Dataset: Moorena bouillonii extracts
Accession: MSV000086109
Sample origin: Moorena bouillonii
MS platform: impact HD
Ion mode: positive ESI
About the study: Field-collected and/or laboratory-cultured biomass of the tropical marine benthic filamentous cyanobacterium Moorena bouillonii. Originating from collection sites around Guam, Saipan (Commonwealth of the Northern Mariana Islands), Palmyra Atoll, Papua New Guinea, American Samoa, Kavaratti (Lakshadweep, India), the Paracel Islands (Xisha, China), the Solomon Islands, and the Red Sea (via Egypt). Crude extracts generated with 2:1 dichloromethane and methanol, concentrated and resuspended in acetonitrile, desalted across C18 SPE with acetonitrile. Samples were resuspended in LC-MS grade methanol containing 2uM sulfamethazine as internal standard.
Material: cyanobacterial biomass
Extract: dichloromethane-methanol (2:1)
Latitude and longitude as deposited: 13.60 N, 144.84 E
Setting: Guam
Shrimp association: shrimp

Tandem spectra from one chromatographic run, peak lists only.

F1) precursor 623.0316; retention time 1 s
40-100%: m/z 623.0320,540.0046
10-40%: m/z 477.9858,558.0151,393.9644,475.9900,455.9828,413.9718,415.9674,331.9444

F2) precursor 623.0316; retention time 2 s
40-100%: m/z 623.0313,540.0039
10-40%: m/z 477.9861,558.0153,393.9641,475.9903,455.9823,413.9705,415.9673,331.9440

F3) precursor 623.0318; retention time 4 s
40-100%: m/z 623.0317,540.0037
10-40%: m/z 477.9854,558.0153,393.9641,475.9900,455.9824,413.9713,415.9663,331.9441

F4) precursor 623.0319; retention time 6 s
40-100%: m/z 623.0318,540.0043
10-40%: m/z 477.9858,558.0153,393.9646,475.9906,455.9831,415.9670,413.9716,331.9445

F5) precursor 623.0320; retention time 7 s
40-100%: m/z 623.0318,540.0040
10-40%: m/z 477.9857,558.0161,393.9637,475.9902,455.9837,415.9665,413.9717,331.9436

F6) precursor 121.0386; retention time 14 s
40-100%: m/z 105.0414,103.0256
10-40%: m/z 77.0061,79.0217,91.0241,105.0163
0-10%: m/z 95.0195,106.0457,104.0294,102.0188

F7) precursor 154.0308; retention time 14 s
40-100%: m/z 154.0310,107.0209
10-40%: m/z 79.0220,108.0250,77.0070
0-10%: m/z 135.0053,110.0061,95.0198,108.0532,118.0379

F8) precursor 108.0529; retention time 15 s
40-100%: m/z 108.0525
10-40%: m/z 92.0197,106.0362,93.0270
0-10%: m/z 65.0055,66.0120,67.0193,77.0053,80.0160

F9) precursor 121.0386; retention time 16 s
40-100%: m/z 105.0415,103.0258
10-40%: m/z 79.0220,77.0061,95.0197
0-10%: m/z 105.0166,104.0289,106.0446,91.0238,80.0253

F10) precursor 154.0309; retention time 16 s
40-100%: m/z 154.0308,107.0205
10-40%: m/z 77.0071,79.0210,135.0060,110.0069
0-10%: m/z 108.0238,108.0518,102.0638,119.0467

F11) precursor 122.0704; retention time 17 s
40-100%: m/z 105.0417,103.0256
10-40%: m/z 79.0221,77.0060,95.0193,106.0445,105.0170
0-10%: m/z 104.0290,80.0254,78.0105

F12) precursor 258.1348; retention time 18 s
40-100%: m/z 213.0740,105.0416
10-40%: m/z 185.0771,167.0641,121.0385,164.0491,119.0222,195.0620,165.0502,214.0784

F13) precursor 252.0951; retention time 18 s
40-100%: m/z 136.0374,105.0414
10-40%: m/z 121.0385,151.0515,183.0938,119.0086
0-10%: m/z 137.0398,106.0437,250.1673,103.0264

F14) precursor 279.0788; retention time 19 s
40-100%: m/z 124.0611,108.0165,204.0260,155.9891
10-40%: m/z 186.0140,92.0194,213.0961,279.0781,105.0416
0-10%: m/z 122.0451

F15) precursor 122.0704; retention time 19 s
40-100%: m/z 105.0414,103.0255
10-40%: m/z 79.0226,77.0063,95.0192
0-10%: m/z 104.0305,106.0453,105.0166,80.0262,78.0102

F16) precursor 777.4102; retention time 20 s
40-100%: m/z 178.1028
10-40%: m/z 459.2081,179.1060,777.4099
0-10%: m/z 419.2486,582.3166,600.3274,391.2519,150.0685,282.1216

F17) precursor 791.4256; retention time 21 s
40-100%: m/z 373.2050,419.2487,178.1027,405.2326,596.3328,391.2531
10-40%: m/z 150.0686,582.3166,377.2365,164.0856

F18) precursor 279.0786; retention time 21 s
40-100%: m/z 105.0415,124.0614,277.1577
10-40%: m/z 108.0162,155.9885,204.0257,92.0197,213.0961,186.0121
0-10%: m/z 277.0044

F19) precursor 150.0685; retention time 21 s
40-100%: m/z 105.0417
10-40%: m/z 103.0253,79.0218,77.0062
0-10%: m/z 106.0453,107.0215,105.0154,95.0193,104.0273,91.0238

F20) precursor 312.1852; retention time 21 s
40-100%: m/z 107.0210
10-40%: m/z 213.0737,206.1359,105.0422,100.0833
0-10%: m/z 312.1864,207.1386,108.0245,310.2066,185.0764

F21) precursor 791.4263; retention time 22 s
40-100%: m/z 373.2049,419.2491,178.1026,391.2528,405.2330,596.3330,150.0684
10-40%: m/z 164.0857,377.2367,582.3157

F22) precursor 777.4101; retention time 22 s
40-100%: m/z 178.1026
10-40%: m/z 391.2160,359.1882,150.0684,568.2990,363.2199,459.2081,164.0858,777.4095,179.1062

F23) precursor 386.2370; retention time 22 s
40-100%: m/z 386.2372,229.1180,289.1431
10-40%: m/z 135.0560,384.2452,271.1315
0-10%: m/z 299.1279,290.1466,230.1207,152.0476

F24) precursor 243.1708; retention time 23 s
40-100%: m/z 105.0415
10-40%: m/z 243.1711,173.0870,103.0261
0-10%: m/z 106.0449,79.0214,135.0557,165.0509,139.1004,91.0244

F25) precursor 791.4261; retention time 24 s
40-100%: m/z 405.2324,359.1885,178.1028,377.2368,582.3163
10-40%: m/z 150.0687,406.2357,387.1848,583.3194,360.1923

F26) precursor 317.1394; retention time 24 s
40-100%: m/z 229.1178,257.1147
10-40%: m/z 236.0911,271.1313,105.0411,230.1207,289.1424,258.1183,201.1218
0-10%: m/z 243.1334

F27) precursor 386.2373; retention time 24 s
40-100%: m/z 386.2372,229.1180,289.1423
10-40%: m/z 135.0563,271.1305,384.2451,105.0415
0-10%: m/z 299.1296,230.1200,290.1447

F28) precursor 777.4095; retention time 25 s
40-100%: m/z 178.1028
10-40%: m/z 473.2244,150.0679,391.2167,164.0856,359.1880,363.2181,777.4062,568.3043,210.0959

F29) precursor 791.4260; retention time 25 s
40-100%: m/z 405.2326,377.2366,582.3167,150.0686,373.2050
10-40%: m/z 359.1885,178.1027,387.1846,164.0857,406.2358

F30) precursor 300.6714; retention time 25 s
40-100%: m/z 164.0855,128.0816
10-40%: m/z 156.0798,100.0831,165.0890,149.0605
0-10%: m/z 155.0412,129.0851,132.0557,105.0415

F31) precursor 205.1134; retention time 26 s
40-100%: m/z 121.0626
10-40%: m/z 134.0716,107.0217,105.0419,106.0359,120.0561,134.0369
0-10%: m/z 91.0248,121.0411,122.0649

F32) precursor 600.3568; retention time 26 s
40-100%: m/z 148.0891,156.0797,128.0815,150.0686
10-40%: m/z 361.2408,389.2370,283.1892,164.0857,186.1295,446.2963

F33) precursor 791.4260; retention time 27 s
40-100%: m/z 178.1027
10-40%: m/z 405.2325,473.2239,373.2049,582.3166,377.2368,150.0687,179.1059,791.4247,164.0857

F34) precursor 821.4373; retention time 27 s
40-100%: m/z 435.2438,178.1027,150.0684,407.2479,179.0504,821.4362,346.1930,551.2733
10-40%: m/z 419.2485,391.2518

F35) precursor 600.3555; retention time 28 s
40-100%: m/z 148.0890,150.0684
10-40%: m/z 156.0796,128.0817,361.2411,389.2368,210.0954,149.0925,194.0988
0-10%: m/z 598.3483

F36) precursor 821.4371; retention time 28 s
40-100%: m/z 178.1029,150.0684,435.2433,179.0503,407.2477,821.4351,346.1929,551.2725
10-40%: m/z 419.2489,391.2529

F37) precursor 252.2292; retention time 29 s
40-100%: m/z 252.2297
10-40%: m/z 170.1442,125.0818
0-10%: m/z 83.0539,250.2011,71.0269,136.0389,88.0560,222.0529,171.1474

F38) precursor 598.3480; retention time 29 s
40-100%: m/z 148.0890
10-40%: m/z 156.0798,150.0685,128.0815,361.2410,389.2364,210.0950,194.0990
0-10%: m/z 149.0925,362.2434

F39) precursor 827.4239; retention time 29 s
40-100%: m/z 827.4236,622.3107
10-40%: m/z 576.2658,623.3138
0-10%: m/z 178.1027,577.2641,624.3137,518.2272,590.2811,605.3058

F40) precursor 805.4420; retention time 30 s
40-100%: m/z 419.2486,373.2049,178.1028,391.2530,596.3323
10-40%: m/z 150.0684,420.2519,387.1848,374.2077,597.3358

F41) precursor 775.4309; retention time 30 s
40-100%: m/z 373.2045,389.2370,361.2407,148.0889,566.3224,150.0679
10-40%: m/z 390.2416,374.2078,567.3235,387.1843

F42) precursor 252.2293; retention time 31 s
40-100%: m/z 252.2292
10-40%: m/z 170.1451,105.0413,125.0800
0-10%: m/z 88.0561,238.0507,167.0630,109.0734,210.0475,166.0550

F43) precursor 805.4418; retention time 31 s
40-100%: m/z 419.2486,178.1026,373.2047,391.2524,596.3316
10-40%: m/z 150.0686,420.2518,164.0855,387.1843,374.2080

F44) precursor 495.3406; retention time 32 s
40-100%: m/z 495.3392
10-40%: m/z 144.0788,367.2517,113.0322,368.2374
0-10%: m/z 339.2181,382.2525,185.1095,100.0829,463.3134

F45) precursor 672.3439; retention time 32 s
40-100%: m/z 347.1877,100.0831,474.2923
10-40%: m/z 192.0834,220.0799,475.2950,348.1905,156.0795,176.0871,128.0816

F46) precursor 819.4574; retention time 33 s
40-100%: m/z 178.1027,582.3168,419.2487
10-40%: m/z 405.2323,819.4576,391.2530,359.1885,238.1288,377.2363,583.3194

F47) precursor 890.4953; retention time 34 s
40-100%: m/z 663.3765,178.1025,391.2526
10-40%: m/z 664.3799,419.2491,890.4932,637.3612,566.3214,392.2562,872.4830

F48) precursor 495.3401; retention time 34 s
40-100%: m/z 495.3399,339.2187
10-40%: m/z 168.0808,185.1095,368.2354,136.0511,144.0783,382.2523,113.0321,340.2210

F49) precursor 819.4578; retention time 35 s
40-100%: m/z 178.1029,582.3167,419.2486
10-40%: m/z 391.2530,819.4573,405.2331,238.1289,583.3198,377.2367,359.1884

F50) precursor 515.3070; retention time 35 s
40-100%: m/z 515.3068
10-40%: m/z 361.2020
0-10%: m/z 362.2046,513.2908,359.1849,146.0953,483.3760,105.0419,100.0838,360.1932

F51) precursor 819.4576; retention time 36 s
40-100%: m/z 178.1028,405.2319,582.3168,373.2052,419.2489,377.2365,238.1292
10-40%: m/z 150.0683,583.3188,391.2521

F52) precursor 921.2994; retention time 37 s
40-100%: m/z 100.0831,921.2984
10-40%: m/z 885.3214,887.3207,886.3253
0-10%: m/z 101.0866,888.3226,577.0620,541.0843,200.0198

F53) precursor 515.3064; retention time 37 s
40-100%: m/z 515.3063,361.2014
10-40%: m/z 362.2047,513.2881,146.0944
0-10%: m/z 105.0411,513.2490,483.3772,100.0833,359.1852

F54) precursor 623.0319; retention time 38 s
40-100%: m/z 623.0320,540.0045
10-40%: m/z 477.9856,558.0156,393.9637,475.9901,148.0892,455.9828,413.9714,415.9666

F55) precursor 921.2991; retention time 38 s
40-100%: m/z 100.0829,921.2991
10-40%: m/z 885.3214,887.3229,886.3251
0-10%: m/z 101.0865,888.3234,863.3078,200.0187,577.0613

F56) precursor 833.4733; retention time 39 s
40-100%: m/z 419.2487,373.2051,596.3329,178.1026,391.2527
10-40%: m/z 597.3359,420.2520,415.2170,150.0686,374.2081

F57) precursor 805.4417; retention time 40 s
40-100%: m/z 501.2565,164.0856
10-40%: m/z 502.2604,277.1785,326.1292,376.2157,805.4401,483.2465,386.1890,305.1749

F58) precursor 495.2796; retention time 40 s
40-100%: m/z 495.2798
10-40%: m/z 343.1901
0-10%: m/z 361.2021,493.2661,344.1934,359.1861,362.2033,105.0416,345.1700,100.0825

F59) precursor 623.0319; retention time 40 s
40-100%: m/z 623.0318,540.0039
10-40%: m/z 148.0892,477.9856,558.0150,475.9905,455.9833,393.9643,361.2407,415.9668

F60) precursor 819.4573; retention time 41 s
40-100%: m/z 178.1026
10-40%: m/z 501.2566,819.4569,179.1059,502.2601
0-10%: m/z 326.1286,319.1916,390.2313,291.1953,483.2453
